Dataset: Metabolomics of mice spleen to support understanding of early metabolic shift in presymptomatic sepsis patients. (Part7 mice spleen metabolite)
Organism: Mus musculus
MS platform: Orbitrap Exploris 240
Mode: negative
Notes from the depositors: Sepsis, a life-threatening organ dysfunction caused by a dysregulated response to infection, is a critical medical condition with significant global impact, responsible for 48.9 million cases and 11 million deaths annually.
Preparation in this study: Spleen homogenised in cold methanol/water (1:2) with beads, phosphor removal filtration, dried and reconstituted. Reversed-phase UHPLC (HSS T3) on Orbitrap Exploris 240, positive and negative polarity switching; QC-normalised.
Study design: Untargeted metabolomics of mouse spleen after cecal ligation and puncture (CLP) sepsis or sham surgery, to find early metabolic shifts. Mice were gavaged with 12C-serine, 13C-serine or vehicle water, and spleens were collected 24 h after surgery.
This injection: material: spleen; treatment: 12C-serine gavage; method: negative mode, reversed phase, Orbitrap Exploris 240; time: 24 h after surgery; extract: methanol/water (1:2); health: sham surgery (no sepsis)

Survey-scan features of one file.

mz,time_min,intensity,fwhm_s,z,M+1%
127.870,6.43,1.2e5,6,-,-
917.966,6.43,6.3e4,3,2,84
778.459,6.44,2.5e5,3,1,45
651.302,6.44,1.6e5,3,2,75
555.286,6.44,1.5e5,2,-,-
483.208,6.44,6.7e4,3,-,-
407.144,6.45,5.1e5,3,1,17
715.824,6.45,3.8e5,3,2,79
438.073,6.45,3.7e5,3,1,19
393.076,6.45,2.2e5,3,-,-
383.047,6.45,1.9e5,3,-,-
428.045,6.45,1.6e5,3,-,-
300.136,6.45,1.5e5,3,-,-
761.386,6.45,1.5e5,3,-,-
361.138,6.45,1.3e5,3,-,-
178.051,6.45,1.3e5,3,-,-
889.454,6.45,1.2e5,2,2,111
882.949,6.45,1.0e5,3,2,66
346.198,6.45,9.7e4,3,-,-
550.253,6.45,7.9e4,11,-,-
418.016,6.45,7.3e4,3,-,-
330.204,6.46,4.6e5,3,-,-
332.125,6.46,3.0e5,3,-,-
961.481,6.46,2.6e5,3,2,97
584.255,6.46,2.4e5,3,-,-
954.473,6.46,1.7e5,3,2,108
362.172,6.46,1.6e5,17,1,19
334.178,6.46,9.3e4,4,-,-
232.119,6.46,8.8e4,3,-,-
419.241,6.46,8.3e4,3,-,-
392.183,6.46,7.8e4,3,-,-
314.209,6.47,5.1e5,3,-,-
436.134,6.47,2.2e5,3,-,-
213.964,6.47,1.9e5,4,-,-
428.202,6.47,1.4e5,4,-,-
427.220,6.47,1.1e5,3,-,-
734.839,6.47,1.1e5,3,2,69
798.438,6.47,6.2e4,3,2,94
388.094,6.48,4.1e5,3,-,-
890.978,6.48,3.9e5,3,2,111
322.141,6.48,2.3e5,3,-,-
848.418,6.48,2.1e5,3,2,81
487.350,6.48,2.0e5,3,-,-
378.065,6.48,1.8e5,3,-,-
358.117,6.48,1.7e5,3,-,-
348.158,6.48,1.2e5,5,-,-
566.320,6.48,1.0e5,3,-,-
343.096,6.48,9.5e4,3,-,-
357.214,6.48,8.1e4,5,-,-
333.068,6.48,6.3e4,3,-,-
686.830,6.49,3.0e5,3,2,77
505.307,6.49,2.2e5,3,-,-
368.142,6.49,1.8e5,3,-,-
395.161,6.49,1.7e5,3,-,-
596.766,6.49,9.3e4,3,-,-
586.782,6.49,7.1e4,4,-,-
370.138,6.49,6.8e4,3,-,-
400.152,6.49,6.5e4,3,-,-
523.263,6.50,4.2e5,3,-,-
375.121,6.50,3.8e5,3,-,-
419.197,6.50,3.2e5,3,1,16
396.022,6.50,2.8e5,3,-,-
371.267,6.50,1.5e5,3,-,-
897.986,6.50,1.5e5,3,2,86
790.885,6.50,1.1e5,2,2,96
271.166,6.50,1.1e5,3,-,-
427.256,6.50,1.0e5,3,-,-
361.053,6.50,9.0e4,3,-,-
730.354,6.50,8.3e4,3,-,-
533.190,6.50,6.9e4,3,-,-
307.130,6.51,3.4e5,3,-,-
499.239,6.51,3.4e5,3,1,30
318.110,6.51,3.2e5,3,-,-
596.313,6.51,3.1e5,2,-,-
421.223,6.51,2.4e5,3,-,-
448.242,6.51,1.3e5,3,1,15
431.251,6.51,7.5e4,3,-,-
423.219,6.51,7.3e4,3,-,-
647.381,6.51,7.2e4,3,-,-
385.246,6.53,4.5e5,3,1,23
649.394,6.53,4.5e5,3,1,48
363.065,6.53,4.2e5,3,1,21
300.193,6.53,4.0e5,3,-,-
616.177,6.53,3.8e5,3,-,-
626.205,6.53,3.8e5,3,-,-
331.128,6.53,2.9e5,3,-,-
651.303,6.53,2.8e5,3,2,63
353.036,6.53,2.5e5,3,1,11
399.273,6.53,1.9e5,3,-,-
388.005,6.53,1.7e5,3,-,-
404.068,6.53,1.6e5,3,-,-
399.115,6.53,1.3e5,3,-,-
550.325,6.53,1.3e5,3,-,-
389.013,6.53,1.2e5,3,-,-
431.053,6.53,1.2e5,3,-,-
362.057,6.53,1.1e5,3,-,-
391.010,6.53,1.1e5,3,-,-
722.831,6.53,1.1e5,3,2,66
348.118,6.53,1.0e5,3,-,-
406.068,6.53,1.0e5,4,-,-
390.002,6.53,8.7e4,3,-,-
508.996,6.53,8.0e4,3,-,-
379.109,6.53,7.9e4,3,-,-
300.099,6.53,6.9e4,3,-,-
151.040,6.53,6.8e4,3,-,-
916.461,6.54,3.3e5,3,3,155
443.251,6.54,2.2e5,3,-,-
608.368,6.54,1.4e5,4,-,-
440.035,6.54,1.4e5,3,-,-
878.119,6.54,1.1e5,3,3,143
409.105,6.54,9.3e4,3,-,-
358.198,6.54,8.2e4,3,-,-
528.230,6.54,7.6e4,3,-,-
316.152,6.54,7.4e4,3,-,-
378.204,6.54,7.0e4,3,-,-
760.426,6.55,1.4e5,4,1,44
483.237,6.55,1.2e5,3,-,-
785.898,6.55,1.1e5,3,2,84
471.139,6.55,9.4e4,3,-,-
457.192,6.55,6.6e4,4,-,-
343.199,6.56,2.8e5,5,1,17
867.923,6.56,2.4e5,3,2,99
821.381,6.56,8.1e4,3,-,-
345.157,6.56,7.7e4,3,-,-
594.351,6.56,6.9e4,3,-,-
833.956,6.57,4.0e5,3,2,86
366.180,6.57,2.2e5,3,-,-
393.199,6.57,2.1e5,3,-,-
447.074,6.57,1.7e5,3,-,-
416.144,6.57,1.5e5,3,-,-
573.764,6.57,1.3e5,3,-,-
430.181,6.57,7.6e4,4,-,-
639.809,6.57,7.5e4,3,-,-
654.335,6.58,4.9e5,3,2,60
574.383,6.58,2.8e5,3,-,-
538.245,6.58,2.7e5,3,2,50
472.058,6.58,2.6e5,3,-,-
316.188,6.58,2.4e5,6,1,20
441.128,6.58,2.0e5,3,-,-
427.060,6.58,1.8e5,3,-,-
395.123,6.58,1.6e5,3,-,-
334.177,6.58,1.1e5,3,-,-
462.029,6.58,1.0e5,3,-,-
258.146,6.58,8.3e4,3,-,-
571.314,6.59,3.5e5,3,-,-
357.164,6.59,3.0e5,3,-,-
368.036,6.59,2.4e5,3,1,37
311.159,6.59,2.3e5,3,-,-
924.431,6.59,1.9e5,3,2,97
403.200,6.59,1.8e5,4,1,25
333.068,6.59,1.2e5,3,-,-
384.100,6.59,1.2e5,3,-,-
411.084,6.59,7.7e4,3,-,-
279.148,6.59,6.4e4,3,-,-
100.934,6.60,4.8e5,18,-,-
586.268,6.60,4.6e5,3,-,-
576.239,6.60,3.0e5,3,-,-
343.096,6.60,2.8e5,3,-,-
413.204,6.60,2.4e5,3,1,21
660.373,6.60,2.4e5,2,-,-
645.811,6.60,2.4e5,3,2,85
456.294,6.60,1.6e5,3,-,-
544.372,6.60,1.3e5,3,-,-
386.099,6.60,1.3e5,3,-,-
345.096,6.60,1.2e5,3,-,-
342.088,6.60,1.1e5,3,-,-
272.161,6.60,1.1e5,3,-,-
400.170,6.60,1.1e5,3,-,-
379.146,6.60,1.1e5,3,-,-
485.224,6.60,7.5e4,3,-,-
359.140,6.60,7.1e4,3,-,-
346.141,6.60,6.1e4,2,-,-
489.027,6.60,6.0e4,3,-,-
462.200,6.61,4.3e5,3,1,23
452.171,6.61,3.3e5,3,1,19
475.177,6.61,3.1e5,3,-,-
416.194,6.61,2.7e5,3,-,-
366.146,6.61,1.7e5,3,-,-
517.195,6.61,1.5e5,3,-,-
467.260,6.61,1.1e5,3,-,-
570.326,6.61,9.3e4,3,-,-
485.259,6.61,8.9e4,3,-,-
519.208,6.62,1.1e5,3,-,-
441.191,6.62,6.7e4,2,-,-
314.209,6.62,6.7e4,3,-,-
792.907,6.62,6.3e4,3,2,127
360.214,6.62,6.2e4,3,-,-
259.130,6.64,4.4e5,5,-,-
555.315,6.64,4.0e5,4,1,28
348.193,6.64,5.9e4,3,-,-
390.204,6.65,2.4e5,5,-,-
334.123,6.65,1.8e5,3,-,-
440.202,6.65,1.4e5,3,-,-
229.119,6.65,7.4e4,3,-,-
609.283,6.65,6.3e4,3,-,-
326.209,6.66,4.7e5,3,1,16
598.271,6.66,2.9e5,3,1,23
292.130,6.66,2.8e5,3,-,-
279.084,6.66,2.2e5,3,-,-
316.188,6.66,2.2e5,3,-,-
520.255,6.66,1.9e5,3,-,-
360.196,6.66,1.7e5,3,-,-
484.278,6.66,1.7e5,3,-,-
428.288,6.66,1.6e5,3,-,-
494.223,6.66,1.5e5,3,-,-
573.764,6.66,1.4e5,3,-,-
380.230,6.66,1.4e5,5,-,-
645.421,6.66,9.5e4,5,-,-
159.066,6.66,9.1e4,3,-,-
260.104,6.66,8.5e4,3,-,-
414.186,6.66,8.5e4,3,-,-
316.151,6.66,6.7e4,3,-,-
430.181,6.66,6.1e4,3,-,-
391.220,6.67,4.3e5,3,1,17
904.959,6.67,3.3e5,3,2,107
241.119,6.67,2.7e5,3,-,-
396.212,6.67,1.4e5,3,-,-
428.149,6.67,1.2e5,3,-,-
547.274,6.67,1.2e5,3,-,-
590.356,6.67,1.2e5,3,-,-
441.236,6.67,1.1e5,3,-,-
387.207,6.67,8.9e4,3,-,-
464.199,6.67,8.4e4,3,-,-
418.120,6.67,7.9e4,3,-,-
428.252,6.67,7.5e4,3,-,-
454.097,6.67,7.4e4,3,-,-
441.176,6.67,6.3e4,3,-,-
543.262,6.67,6.1e4,3,-,-
954.803,6.68,3.3e5,3,3,138
916.459,6.68,1.6e5,3,3,157
883.936,6.68,1.5e5,2,2,86
344.183,6.68,1.4e5,4,-,-
564.265,6.68,7.0e4,3,-,-
279.148,6.68,6.4e4,3,-,-
539.291,6.69,4.0e5,2,-,-
378.065,6.69,4.0e5,3,-,-
357.164,6.69,2.4e5,3,-,-
225.008,6.69,1.4e5,6,-,-
343.096,6.69,1.4e5,4,-,-
311.159,6.69,1.1e5,3,-,-
505.304,6.69,1.0e5,3,-,-
379.146,6.69,6.4e4,3,-,-
515.234,6.69,5.9e4,3,-,-
911.967,6.69,5.8e4,3,-,-
440.035,6.70,4.4e5,3,-,-
364.188,6.70,4.3e5,3,1,22
444.197,6.70,3.4e5,3,-,-
430.006,6.70,2.0e5,3,-,-
409.106,6.70,1.9e5,3,-,-
478.181,6.70,1.2e5,3,-,-
626.323,6.70,1.1e5,2,-,-
395.037,6.70,9.0e4,3,-,-
363.100,6.70,8.2e4,3,-,-
957.480,6.70,6.2e4,3,1,45
786.896,6.71,1.8e5,3,2,89
940.478,6.71,9.0e4,3,2,85
387.139,6.71,7.0e4,3,-,-
127.870,6.72,1.6e5,3,-,-
332.162,6.72,6.2e4,3,-,-
316.167,6.73,3.1e5,3,-,-
405.251,6.73,2.8e5,3,1,21
490.181,6.73,1.6e5,3,-,-
412.165,6.73,1.0e5,3,-,-
371.230,6.73,7.9e4,3,-,-
331.907,6.73,6.3e4,5,-,-
121.029,6.75,1.5e5,4,-,-
227.104,6.75,1.4e5,3,-,-
334.178,6.75,1.3e5,3,-,-
229.874,6.75,1.3e5,16,-,-
401.241,6.75,9.1e4,3,-,-
341.935,6.75,8.5e4,6,-,-
327.117,6.75,8.0e4,3,-,-
300.135,6.75,7.7e4,3,-,-
545.253,6.75,7.1e4,3,-,-
275.105,6.75,7.0e4,3,-,-
350.172,6.75,6.4e4,3,-,-
243.135,6.76,3.3e5,3,-,-
320.162,6.76,2.0e5,3,-,-
492.197,6.76,1.3e5,3,-,-
357.128,6.76,1.1e5,3,-,-
452.238,6.76,1.0e5,3,-,-
207.012,6.76,9.5e4,3,-,-
414.180,6.76,8.4e4,3,-,-
374.222,6.76,7.9e4,3,-,-
158.082,6.76,7.6e4,3,-,-
412.050,6.77,4.9e5,3,-,-
399.261,6.77,4.7e5,3,1,24
125.873,6.77,3.8e5,8,-,-
215.869,6.77,3.6e5,8,-,-
227.894,6.77,2.4e5,9,-,-
137.899,6.77,2.2e5,9,-,-
217.866,6.77,2.1e5,9,-,-
660.279,6.77,2.0e5,3,1,42
402.021,6.77,2.0e5,3,-,-
414.047,6.77,1.6e5,3,-,-
391.149,6.77,1.5e5,3,-,-
219.845,6.77,6.0e4,8,-,-
513.255,6.78,3.2e5,5,1,28
160.842,6.78,2.8e5,10,-,-
307.130,6.78,1.7e5,3,-,-
132.868,6.78,1.4e5,16,-,-
846.380,6.78,1.3e5,3,2,95
134.865,6.78,1.1e5,9,-,-
305.118,6.78,8.8e4,3,-,-
164.836,6.78,7.9e4,15,-,-
187.861,6.78,7.0e4,9,-,-
159.066,6.78,6.7e4,5,-,-
126.881,6.79,2.7e5,22,-,-
162.839,6.79,2.4e5,9,-,-
170.871,6.79,2.2e5,24,-,-
183.848,6.79,1.5e5,9,-,-
435.238,6.79,1.4e5,5,1,27
172.868,6.79,1.4e5,41,-,-
344.219,6.79,1.2e5,4,-,-
149.887,6.79,1.1e5,9,-,-
157.872,6.79,9.6e4,16,-,-
185.845,6.79,8.8e4,15,-,-
445.134,6.79,8.8e4,3,-,-
331.141,6.79,8.7e4,3,-,-
462.257,6.79,8.5e4,5,-,-
458.212,6.79,7.4e4,4,-,-
383.230,6.79,6.7e4,5,-,-
115.076,6.79,5.8e4,3,-,-
127.870,6.80,2.0e5,5,-,-
128.878,6.80,1.7e5,24,-,-
155.874,6.80,1.4e5,17,-,-
193.877,6.80,1.2e5,21,-,-
360.195,6.80,9.8e4,4,-,-
205.840,6.80,7.7e4,9,-,-
445.267,6.80,7.3e4,3,-,-
207.837,6.80,6.6e4,8,-,-
506.212,6.80,6.5e4,3,-,-
474.189,6.80,6.0e4,3,-,-
293.114,6.81,3.7e5,3,-,-
364.201,6.81,2.1e5,3,-,-
461.089,6.81,1.5e5,4,-,-
391.220,6.81,1.4e5,3,1,42
465.185,6.81,1.0e5,3,-,-
92.920,6.81,9.3e4,48,-,-
366.198,6.81,8.0e4,3,-,-
348.156,6.81,7.3e4,3,-,-
430.160,6.81,7.1e4,2,-,-
384.155,6.81,6.7e4,3,-,-
416.092,6.81,6.1e4,3,-,-
592.372,6.83,3.7e5,2,-,-
330.204,6.83,3.6e5,3,-,-
606.388,6.83,3.2e5,3,-,-
428.201,6.83,2.1e5,3,-,-
531.187,6.83,1.4e5,3,1,24
444.196,6.83,1.1e5,3,-,-
563.124,6.83,9.2e4,3,1,38
271.065,6.83,6.5e4,3,-,-
926.999,6.83,5.9e4,3,-,-
377.081,6.85,5.0e5,3,1,21
345.143,6.85,5.0e5,3,-,-
402.021,6.85,3.8e5,3,-,-
367.052,6.85,2.1e5,3,-,-
404.017,6.85,2.1e5,4,-,-
313.133,6.85,2.0e5,3,-,-
418.084,6.85,2.0e5,3,-,-
420.083,6.85,2.0e5,3,-,-
413.131,6.85,2.0e5,3,1,37
406.084,6.85,2.0e5,3,1,23
403.027,6.85,1.8e5,5,1,21
445.068,6.85,1.7e5,3,-,-
563.194,6.85,1.5e5,3,-,-
523.011,6.85,1.4e5,3,-,-
376.073,6.85,1.4e5,3,-,-
903.497,6.85,1.3e5,3,2,131
608.230,6.85,1.3e5,3,-,-
578.357,6.85,1.2e5,3,-,-
594.330,6.85,1.1e5,3,-,-
321.163,6.85,1.0e5,3,-,-
393.125,6.85,9.8e4,3,-,-
410.054,6.85,9.7e4,3,-,-
435.056,6.85,9.6e4,3,-,-
490.065,6.85,9.5e4,3,-,-
369.049,6.85,9.3e4,3,-,-
513.056,6.85,9.0e4,3,-,-
315.130,6.85,8.7e4,3,-,-
407.113,6.85,8.6e4,3,-,-
362.133,6.85,8.5e4,3,-,-
381.076,6.85,8.1e4,3,-,-
203.082,6.85,7.8e4,3,-,-
425.027,6.85,6.9e4,3,-,-
340.151,6.85,6.8e4,3,-,-
475.101,6.85,6.8e4,3,-,-
426.034,6.85,6.2e4,3,-,-
590.999,6.85,6.2e4,3,-,-
614.239,6.86,4.6e5,3,1,33
300.193,6.86,3.6e5,3,-,-
357.214,6.86,2.3e5,7,1,14
578.262,6.86,2.3e5,3,1,28
856.426,6.86,2.2e5,3,1,42
474.239,6.86,1.9e5,3,-,-
570.221,6.86,1.7e5,3,-,-
414.186,6.86,9.2e4,3,-,-
236.979,6.86,8.7e4,5,-,-
498.342,6.86,8.6e4,3,-,-
710.215,6.86,6.6e4,2,-,-
